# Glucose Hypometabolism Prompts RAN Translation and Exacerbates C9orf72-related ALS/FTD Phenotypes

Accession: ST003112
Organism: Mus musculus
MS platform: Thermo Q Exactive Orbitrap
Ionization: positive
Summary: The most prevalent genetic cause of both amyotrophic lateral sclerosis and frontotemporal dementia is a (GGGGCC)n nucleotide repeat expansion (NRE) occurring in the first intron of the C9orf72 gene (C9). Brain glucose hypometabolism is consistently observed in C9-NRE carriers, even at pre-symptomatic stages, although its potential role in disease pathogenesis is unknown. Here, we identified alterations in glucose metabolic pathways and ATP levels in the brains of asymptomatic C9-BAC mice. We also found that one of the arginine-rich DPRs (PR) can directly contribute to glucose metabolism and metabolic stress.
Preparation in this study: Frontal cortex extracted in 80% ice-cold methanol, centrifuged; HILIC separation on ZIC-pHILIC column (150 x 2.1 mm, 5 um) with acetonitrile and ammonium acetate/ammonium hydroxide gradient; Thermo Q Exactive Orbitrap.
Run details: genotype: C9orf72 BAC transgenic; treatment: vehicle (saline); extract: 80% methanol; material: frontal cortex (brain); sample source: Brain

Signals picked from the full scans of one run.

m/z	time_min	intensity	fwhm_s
83.060	0.28	3.4e6	26
81.045	0.28	1.6e6	7
81.045	0.33	1.6e6	5
83.060	0.39	3.5e6	8
81.045	0.39	1.6e6	19
81.045	0.76	1.7e6	47
83.060	0.78	3.5e6	14
83.060	0.87	3.8e6	4
83.060	0.94	3.4e6	5
83.060	1.06	3.2e6	15
114.091	1.24	1.4e6	30
81.045	1.56	1.6e6	7
114.066	1.63	1.4e6	52
551.099	1.87	4.8e5	9
841.520	1.90	4.1e6	14
393.284	1.90	3.7e6	15
929.572	1.90	1.2e6	10
528.836	1.90	8.3e5	10
684.428	1.90	7.4e5	11
540.093	1.90	5.5e5	10
537.674	1.92	1.7e7	11
508.324	1.92	1.7e7	13
522.999	1.92	1.7e7	11
552.350	1.92	1.7e7	10
493.648	1.92	1.6e7	13
567.025	1.92	1.4e7	13
478.973	1.92	1.2e7	14
581.700	1.92	1.1e7	13
709.442	1.92	1.0e7	15
464.298	1.92	9.7e6	14
596.376	1.92	9.4e6	11
753.468	1.92	8.9e6	14
775.481	1.92	7.4e6	15
611.051	1.92	7.3e6	13
797.494	1.92	6.4e6	14
819.507	1.92	5.5e6	14
449.622	1.92	5.4e6	13
625.726	1.92	5.3e6	11
640.401	1.92	3.9e6	11
863.533	1.92	2.9e6	13
655.077	1.92	2.5e6	11
885.546	1.92	2.2e6	13
669.752	1.92	1.7e6	9
114.066	1.92	1.5e6	8
506.823	1.92	1.3e6	9
907.559	1.92	1.3e6	13
507.074	1.92	1.1e6	9
518.080	1.92	1.0e6	10
496.067	1.92	9.9e5	9
495.816	1.92	9.0e5	6
529.087	1.92	8.3e5	10
951.585	1.92	7.9e5	13
376.258	1.92	6.5e5	17
973.598	1.92	5.0e5	10
687.429	1.94	1.1e7	15
665.416	1.94	1.1e7	15
731.455	1.94	1.0e7	14
599.377	1.94	6.7e6	17
517.829	1.94	1.2e6	10
434.947	1.94	7.2e5	6
539.842	1.94	4.7e5	10
76.380	1.94	4.7e5	15
643.403	1.96	1.0e7	15
621.390	1.96	8.7e6	17
83.060	1.96	6.0e6	47
577.364	1.96	4.7e6	17
308.242	1.98	7.5e5	13
555.351	2.00	3.2e6	18
533.339	2.00	2.1e6	18
511.326	2.00	1.4e6	19
219.173	2.00	1.2e6	18
236.200	2.00	9.6e5	18
489.312	2.00	8.3e5	18
306.262	2.02	1.9e6	13
467.299	2.02	5.3e5	17
205.143	2.02	4.9e5	9
114.066	2.04	1.5e6	113
384.294	2.04	1.1e6	14
556.355	2.04	7.5e5	18
233.174	2.04	4.8e5	10
288.288	2.07	3.4e7	19
83.060	2.07	6.3e6	6
81.045	2.07	1.9e6	102
316.320	2.07	7.3e5	20
212.143	2.07	6.1e5	14
332.295	2.07	5.1e5	20
332.314	2.07	4.8e5	22
309.226	2.09	2.1e6	11
326.252	2.09	2.0e6	11
266.159	2.09	5.1e5	8
249.132	2.09	4.7e5	10
239.088	2.11	1.2e6	10
251.184	2.15	1.3e7	9
273.166	2.15	1.6e6	9
268.211	2.15	1.5e6	9
217.106	2.15	7.7e5	14
234.133	2.15	6.4e5	13
163.132	2.17	2.9e6	8
325.221	2.19	7.4e5	10
304.283	2.21	5.5e5	17
342.247	2.21	5.1e5	12
476.305	2.24	5.7e5	12
163.132	2.26	2.7e6	6
432.279	2.28	7.7e5	12
83.060	2.30	6.3e6	12
193.143	2.32	1.6e6	9
388.252	2.32	1.2e6	12
210.169	2.32	6.5e5	9
344.227	2.37	1.7e6	10
83.060	2.45	5.0e6	18
300.200	2.45	1.4e6	11
370.257	2.45	6.1e5	13
163.132	2.52	2.7e6	32
256.174	2.54	1.3e6	9
239.148	2.56	1.3e6	9
192.159	2.59	5.8e5	13
217.104	2.67	7.4e5	9
195.122	2.70	6.7e6	8
114.091	2.70	1.9e6	162
212.148	2.70	1.5e6	9
124.075	2.70	1.1e6	9
138.091	2.70	7.4e5	7
83.060	2.74	4.7e6	12
292.262	2.74	1.1e6	27
138.091	2.78	2.0e6	9
198.052	2.78	6.2e5	8
239.078	2.78	4.7e5	8
189.073	2.83	4.8e5	7
244.263	2.87	2.9e6	21
244.190	2.87	5.8e5	7
151.096	2.89	5.0e6	7
168.122	2.89	2.4e6	5
264.231	2.89	2.3e6	20
173.078	2.89	9.9e5	7
308.257	2.89	4.8e5	21
323.224	2.92	7.2e5	8
83.060	2.94	4.0e6	7
247.166	2.94	2.4e6	12
124.087	2.94	9.5e5	13
250.216	3.01	7.0e5	33
155.117	3.01	4.6e5	30
118.086	3.20	6.9e5	183
298.096	3.22	5.0e5	28
219.174	3.29	4.7e5	44
124.052	3.39	5.1e5	20
83.060	3.41	4.6e6	12
164.081	3.41	1.1e6	18
123.055	3.43	7.1e7	20
171.149	3.51	8.5e5	19
161.092	3.54	4.7e5	23
296.098	3.58	4.6e5	32
153.065	3.60	1.8e6	18
171.149	3.60	8.0e5	17
96.044	3.69	1.2e6	15
222.184	3.87	1.0e6	38
250.092	3.91	7.0e5	22
83.060	3.96	3.5e6	20
114.066	4.03	1.3e6	27
208.169	4.19	1.4e6	29
83.060	4.21	3.6e6	10
81.045	4.21	1.7e6	41
171.149	4.25	8.5e5	183
168.065	4.32	6.6e5	5
83.060	4.34	3.4e6	8
81.045	4.34	1.5e6	5
246.169	4.34	1.2e6	33
168.065	4.50	2.6e6	9
150.054	4.50	8.0e5	13
114.091	4.55	1.2e6	45
130.159	4.59	1.0e7	26
114.066	4.59	1.2e6	44
81.045	4.64	1.4e6	8
83.060	4.75	3.9e6	7
238.179	4.75	4.7e5	41
257.098	4.81	5.0e6	17
81.045	4.81	1.7e6	11
252.143	4.84	3.9e6	15
235.117	4.84	3.1e6	15
217.106	4.84	2.6e6	15
173.080	4.84	8.6e5	17
247.166	4.97	1.6e6	174
124.087	4.97	6.9e5	206
150.112	5.05	9.2e6	6
232.153	5.05	7.2e6	14
151.115	5.05	5.4e5	6
83.060	5.09	5.6e6	30
294.099	5.11	5.3e5	24
114.091	5.13	1.1e6	11
268.126	5.15	4.9e5	17
480.193	5.17	4.7e5	22
268.088	5.19	2.3e6	18
543.184	5.19	6.4e5	17
234.076	5.19	6.2e5	17
268.079	5.19	5.3e5	14
268.103	5.23	3.2e8	20
114.066	5.23	1.4e6	15
309.129	5.23	5.5e5	17
479.190	5.25	2.3e6	22
180.138	5.27	4.7e6	39
268.115	5.27	1.5e6	19
236.164	5.29	2.0e6	25
81.045	5.29	1.7e6	76
95.060	5.31	6.3e5	185
172.133	5.33	3.4e6	14
118.086	5.35	8.4e5	27
137.058	5.39	7.9e5	10
113.071	5.39	6.7e5	6
177.088	5.41	6.2e5	23
136.061	5.43	5.0e7	15
118.086	5.45	8.7e5	8
114.091	5.52	1.1e6	11
210.133	5.58	6.0e5	17
114.066	5.65	1.0e8	14
227.124	5.65	2.9e7	14
115.069	5.65	4.8e6	14
172.119	5.65	1.8e6	18
115.063	5.65	1.2e6	14
130.086	5.65	7.1e5	8
228.121	5.65	6.3e5	14
146.117	5.67	1.3e7	17
136.048	5.67	1.8e6	16
249.106	5.67	4.8e5	9
102.127	5.69	4.7e5	6
114.091	5.71	1.0e6	17
130.086	5.71	8.3e5	10
114.062	5.71	6.7e5	14
102.127	5.84	1.1e6	15
218.138	5.86	1.2e7	13
83.060	5.88	4.1e6	9
143.081	5.90	6.6e5	13
241.154	5.93	5.3e6	19
158.117	5.93	3.8e6	13
234.076	5.97	1.0e6	11
114.091	6.01	1.1e6	20
104.070	6.01	7.5e5	25
105.042	6.03	6.3e5	41
229.154	6.05	1.9e6	15
83.060	6.10	4.3e6	21
310.146	6.10	5.3e5	10
139.050	6.12	3.7e6	11
121.039	6.12	1.4e6	9
171.112	6.12	1.0e6	81
138.042	6.12	9.2e5	6
250.104	6.12	5.2e5	13
166.122	6.14	8.6e5	35
210.148	6.14	4.8e5	38
137.045	6.18	8.2e7	16
159.027	6.18	1.9e7	19
200.054	6.18	4.9e6	19
178.072	6.18	1.7e6	16
273.083	6.18	1.6e6	14
175.001	6.20	5.3e6	18
271.074	6.20	1.7e6	9
181.009	6.20	6.3e5	18
295.065	6.22	9.9e6	14
137.051	6.22	6.1e5	16
137.040	6.22	5.9e5	12
311.039	6.22	5.6e5	15
195.098	6.24	1.9e6	21
116.107	6.24	7.4e5	25
137.050	6.24	5.5e5	12
83.060	6.35	4.0e6	9
114.091	6.39	1.1e6	28
178.122	6.41	2.5e6	33
182.081	6.41	9.4e5	18
102.066	6.41	6.4e5	12
83.060	6.43	3.5e6	7
202.154	6.43	4.9e5	11
144.101	6.50	5.4e6	12
196.133	6.54	4.2e6	36
262.164	6.56	4.7e6	9
136.061	6.56	8.0e5	21
166.086	6.61	2.1e7	12
81.045	6.61	1.3e6	9
120.080	6.63	4.7e6	12
76.076	6.63	1.4e6	8
268.103	6.63	7.8e5	29
105.042	6.63	7.5e5	57
207.112	6.63	5.9e5	13
118.122	6.67	2.9e6	14
136.061	6.67	7.8e5	84
130.159	6.69	1.4e6	27
114.091	6.69	1.1e6	15
205.120	6.69	5.8e5	6
133.105	6.73	1.3e6	6
83.060	6.75	4.9e6	37
136.075	6.75	2.7e6	18
204.122	6.77	2.8e8	13
118.086	6.77	2.9e6	5
118.122	6.77	1.7e6	12
152.106	6.77	1.6e6	14
86.096	6.77	1.6e6	14
205.120	6.77	9.3e5	9
132.102	6.82	2.9e7	14
173.128	6.82	1.0e6	12
119.089	6.84	1.3e6	4
204.115	6.84	1.1e6	16
123.055	6.88	1.4e6	96
81.045	6.94	1.3e6	86
119.083	6.94	6.5e5	11
235.164	6.96	2.0e6	9
118.086	6.98	1.7e8	12
176.139	6.98	1.7e7	12
119.089	6.98	9.7e6	12
140.068	6.98	6.4e5	11
171.149	7.00	8.1e5	54
537.167	7.02	4.0e6	11
137.045	7.04	6.4e7	15
269.087	7.04	3.9e7	15
291.069	7.04	1.4e7	20
559.149	7.04	5.1e6	13
307.043	7.04	4.6e6	20
332.095	7.04	3.3e6	20
178.072	7.04	1.2e6	15
114.091	7.04	1.1e6	30
138.042	7.04	9.2e5	12
575.123	7.04	5.9e5	12
327.140	7.06	3.8e6	17
220.117	7.08	8.6e6	10
242.099	7.08	3.8e6	10
212.127	7.08	7.9e5	17
248.148	7.10	6.6e6	11
138.049	7.10	2.4e6	7
245.149	7.10	6.8e5	10
133.072	7.12	5.2e5	5
132.102	7.14	2.2e7	14
86.096	7.14	1.3e6	12
423.133	7.14	5.9e5	10
83.060	7.16	3.5e6	6
151.086	7.16	1.5e6	20
133.072	7.18	6.5e5	6
155.053	7.20	3.4e6	11
176.128	7.20	4.8e5	11
162.076	7.27	1.9e7	12
130.050	7.27	8.9e5	12
116.070	7.27	6.4e5	13
138.055	7.31	1.1e7	12
171.076	7.35	7.6e5	8
141.065	7.38	1.4e6	4
245.160	7.40	2.2e6	13
141.065	7.48	5.5e6	9
83.060	7.50	3.5e6	26
133.031	7.50	8.7e5	5
138.091	7.53	8.5e5	17
302.145	7.53	5.0e5	12
244.092	7.55	7.4e6	13
112.050	7.55	3.6e6	13
205.097	7.55	3.0e6	15
487.177	7.55	2.0e6	9
188.070	7.55	1.3e6	14
266.074	7.55	1.1e6	13
367.142	7.55	5.1e5	12
150.058	7.61	1.4e7	12
133.031	7.61	1.3e6	9
151.061	7.61	8.2e5	12
286.104	7.63	5.0e5	10
198.123	7.76	2.6e6	12
203.138	7.76	1.9e6	12
282.119	7.79	2.2e6	18
83.060	7.81	3.1e6	41
74.096	7.83	7.2e5	38
104.070	7.85	1.4e6	34
148.096	7.85	7.2e5	13
130.086	7.87	3.8e6	11
144.982	7.89	7.4e5	49
105.042	7.91	9.2e5	84
166.107	7.91	6.3e5	11
182.117	7.95	1.6e6	31
194.117	7.97	1.2e6	23
104.107	7.99	1.8e6	4
114.066	8.01	1.4e6	84
187.107	8.03	9.6e5	11
119.089	8.05	1.2e6	12
114.091	8.05	1.0e6	53
72.081	8.05	7.9e5	12
118.086	8.07	2.1e7	12
241.154	8.07	3.4e6	13
212.094	8.07	2.4e6	104
130.159	8.07	1.5e6	62
166.086	8.07	1.2e6	15
159.112	8.07	6.4e5	12
198.088	8.09	7.6e6	10
160.096	8.09	1.2e6	10
157.097	8.09	7.6e5	10
116.070	8.11	7.2e7	11
117.074	8.11	4.2e6	11
306.080	8.11	3.2e6	12
170.092	8.11	1.3e6	13
322.054	8.11	1.1e6	11
203.138	8.11	6.2e5	10
70.065	8.11	6.0e5	11
284.098	8.13	3.5e6	13
152.056	8.15	2.1e6	14
81.045	8.15	1.1e6	13
168.101	8.17	3.5e6	18
231.170	8.17	1.8e6	11
222.054	8.17	1.5e6	173
104.102	8.19	8.9e5	8
148.113	8.19	8.8e5	11
165.050	8.21	7.4e5	166
